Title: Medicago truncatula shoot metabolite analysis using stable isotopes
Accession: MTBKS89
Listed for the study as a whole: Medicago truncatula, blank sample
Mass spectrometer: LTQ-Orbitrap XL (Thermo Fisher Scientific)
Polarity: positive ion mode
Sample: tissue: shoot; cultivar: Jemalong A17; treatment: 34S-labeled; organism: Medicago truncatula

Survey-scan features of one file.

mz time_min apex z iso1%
279.170 20.39 2.7e5 - -
309.191 20.39 2.6e5 1 12
333.166 20.39 2.3e5 - -
395.095 20.39 2.1e5 - -
435.187 20.39 1.8e5 - -
147.138 20.39 1.8e5 - -
237.070 20.39 1.6e5 - -
331.173 20.39 1.4e5 - -
326.217 20.39 1.2e5 - -
129.127 20.39 1.1e5 - -
238.071 20.42 2.9e5 - -
239.128 20.42 1.4e5 - -
418.207 20.42 1.0e5 - -
443.298 20.45 4.2e5 1 20
363.165 20.45 1.7e5 - -
403.158 20.45 1.0e5 - -
371.207 20.45 1.0e5 - -
359.170 20.49 4.2e5 1 18
230.573 20.49 1.9e5 - -
398.202 20.49 1.9e5 - -
695.256 20.49 1.3e5 1 34
221.568 20.52 3.5e5 2 21
408.213 20.52 2.6e5 1 22
463.124 20.52 2.0e5 - -
476.307 20.52 1.8e5 - -
339.202 20.52 1.5e5 - -
439.218 20.52 1.4e5 1 25
454.229 20.52 1.3e5 1 18
412.200 20.52 9.9e4 - -
530.214 20.55 5.9e5 1 28
532.193 20.55 1.8e5 - -
332.218 20.55 1.0e5 - -
218.062 20.58 6.1e5 2 19
612.250 20.58 2.6e5 1 27
305.087 20.58 2.5e5 1 15
397.171 20.58 1.9e5 - -
427.194 20.58 1.6e5 1 23
341.108 20.58 1.6e5 - -
352.160 20.58 1.4e5 - -
521.177 20.58 1.3e5 1 32
481.123 20.58 1.3e5 - -
422.239 20.58 1.0e5 - -
387.129 20.61 3.0e5 1 17
422.166 20.61 2.1e5 1 22
427.121 20.61 1.4e5 1 14
492.244 20.61 1.3e5 - -
410.202 20.61 1.3e5 - -
622.253 20.61 1.1e5 - -
389.217 20.64 3.8e5 1 21
231.050 20.64 1.6e5 - -
345.116 20.67 6.7e5 1 15
307.175 20.67 5.8e5 1 13
329.157 20.67 5.2e5 1 14
201.557 20.67 4.5e5 2 18
352.233 20.67 3.8e5 1 19
658.234 20.67 2.9e5 - -
145.122 20.67 2.7e5 - -
535.145 20.67 2.6e5 1 27
324.202 20.67 2.1e5 1 18
315.086 20.67 1.9e5 2 21
623.197 20.70 2.3e5 1 35
305.123 20.70 1.4e5 1 13
663.190 20.70 1.2e5 - -
349.139 20.74 3.1e5 1 20
442.228 20.74 2.1e5 1 25
190.049 20.74 1.4e5 - -
408.213 20.74 1.4e5 - -
221.568 20.74 1.4e5 - -
447.184 20.74 1.1e5 - -
380.182 20.77 4.0e5 1 16
385.137 20.77 3.3e5 1 20
483.198 20.77 2.6e5 1 26
262.129 20.77 1.2e5 - -
206.066 20.77 1.1e5 - -
387.201 20.80 4.2e5 1 20
699.288 20.80 2.8e5 1 39
225.149 20.80 2.0e5 1 13
409.183 20.80 1.4e5 1 18
380.629 20.84 6.8e5 2 37
703.259 20.84 5.9e5 1 39
698.304 20.84 3.0e5 1 32
369.121 20.84 2.1e5 2 33
352.160 20.87 1.4e5 - -
469.182 20.87 1.1e5 - -
536.201 20.87 1.0e5 - -
658.235 20.91 4.4e5 1 31
624.287 20.91 3.6e5 1 29
623.197 20.91 3.3e5 1 29
425.202 20.91 2.2e5 1 17
698.286 20.91 1.9e5 - -
663.190 20.91 1.6e5 1 32
593.187 20.91 1.3e5 - -
340.081 20.91 1.2e5 - -
360.129 20.91 1.2e5 - -
629.242 20.91 1.2e5 - -
192.050 20.94 6.8e5 1 10
475.145 20.94 5.6e5 1 25
307.175 20.94 4.0e5 1 18
462.161 20.94 3.7e5 1 24
352.233 20.94 3.5e5 1 16
493.134 20.94 3.5e5 1 22
570.318 20.94 3.4e5 2 49
329.157 20.94 3.4e5 1 14
467.116 20.94 2.7e5 1 20
492.171 20.94 2.4e5 1 22
218.102 20.94 2.2e5 - -
145.122 20.94 2.1e5 - -
454.228 20.94 1.9e5 1 19
497.127 20.94 1.4e5 - -
324.202 20.94 1.3e5 - -
248.113 20.98 5.0e5 1 10
508.239 20.98 2.9e5 1 25
351.119 20.98 1.7e5 - -
697.272 20.98 1.7e5 - -
270.095 20.98 1.6e5 - -
175.148 20.98 1.5e5 - -
503.119 20.98 1.2e5 - -
513.194 20.98 1.0e5 - -
279.170 21.02 4.1e5 1 15
408.186 21.02 3.9e5 - -
378.140 21.02 2.9e5 - -
326.181 21.02 1.6e5 - -
413.142 21.02 1.5e5 - -
387.129 21.02 1.2e5 - -
553.203 21.02 1.2e5 - -
383.095 21.02 1.2e5 - -
655.298 21.02 1.2e5 - -
331.136 21.02 1.1e5 - -
490.228 21.05 6.5e5 1 23
495.184 21.05 4.8e5 1 22
207.138 21.05 3.3e5 - -
256.078 21.05 2.5e5 - -
455.191 21.05 2.4e5 1 24
425.178 21.05 1.8e5 - -
520.333 21.05 1.4e5 - -
381.176 21.05 1.2e5 - -
422.166 21.05 1.2e5 - -
223.133 21.05 1.1e5 - -
420.223 21.05 1.0e5 - -
437.202 21.09 2.3e5 1 23
407.181 21.09 1.8e5 - -
393.176 21.13 5.5e5 1 16
459.184 21.13 5.1e5 1 19
713.303 21.13 3.9e5 1 34
387.201 21.13 3.4e5 1 19
375.165 21.13 2.9e5 1 20
407.168 21.13 2.5e5 1 20
415.158 21.13 1.7e5 - -
413.221 21.13 1.6e5 - -
679.281 21.15 4.2e5 1 31
696.308 21.15 1.9e5 - -
351.155 21.15 1.6e5 - -
389.142 21.18 3.8e5 1 16
384.187 21.18 3.8e5 - -
806.363 21.18 3.7e5 1 39
871.361 21.18 1.5e5 1 32
293.087 21.18 1.4e5 - -
311.097 21.18 1.3e5 - -
884.413 21.18 1.0e5 1 45
107.384 21.21 4.0e5 - -
439.197 21.21 3.9e5 1 28
513.166 21.21 3.8e5 1 22
513.172 21.21 3.6e5 - -
327.065 21.21 3.2e5 1 14
968.402 21.21 3.1e5 2 107
151.112 21.21 3.1e5 1 10
519.182 21.21 2.8e5 1 25
167.143 21.21 2.7e5 - -
550.250 21.21 2.5e5 1 25
227.164 21.21 2.3e5 1 16
987.374 21.21 2.2e5 1 50
107.496 21.21 1.9e5 - -
528.129 21.21 1.7e5 - -
107.935 21.21 1.6e5 - -
559.170 21.21 1.6e5 1 28
607.271 21.21 1.6e5 1 16
552.208 21.21 1.6e5 1 30
191.143 21.21 1.4e5 - -
529.138 21.21 1.4e5 1 20
421.186 21.21 1.4e5 1 26
545.181 21.21 1.2e5 - -
993.392 21.21 1.0e5 - -
403.160 21.21 1.0e5 - -
230.102 21.24 1.7e5 - -
663.250 21.24 1.4e5 1 40
542.214 21.27 1.8e5 1 25
361.140 21.27 1.2e5 - -
277.599 21.29 3.3e5 2 30
658.235 21.29 1.5e5 - -
299.160 21.29 1.3e5 - -
826.371 21.29 1.2e5 1 41
424.149 21.29 1.0e5 2 52
357.116 21.32 5.0e5 1 16
431.155 21.32 2.8e5 1 23
383.207 21.32 2.7e5 1 22
448.181 21.32 2.1e5 1 28
546.209 21.32 2.0e5 1 21
266.091 21.32 1.9e5 2 21
183.102 21.32 1.3e5 - -
453.137 21.32 1.0e5 - -
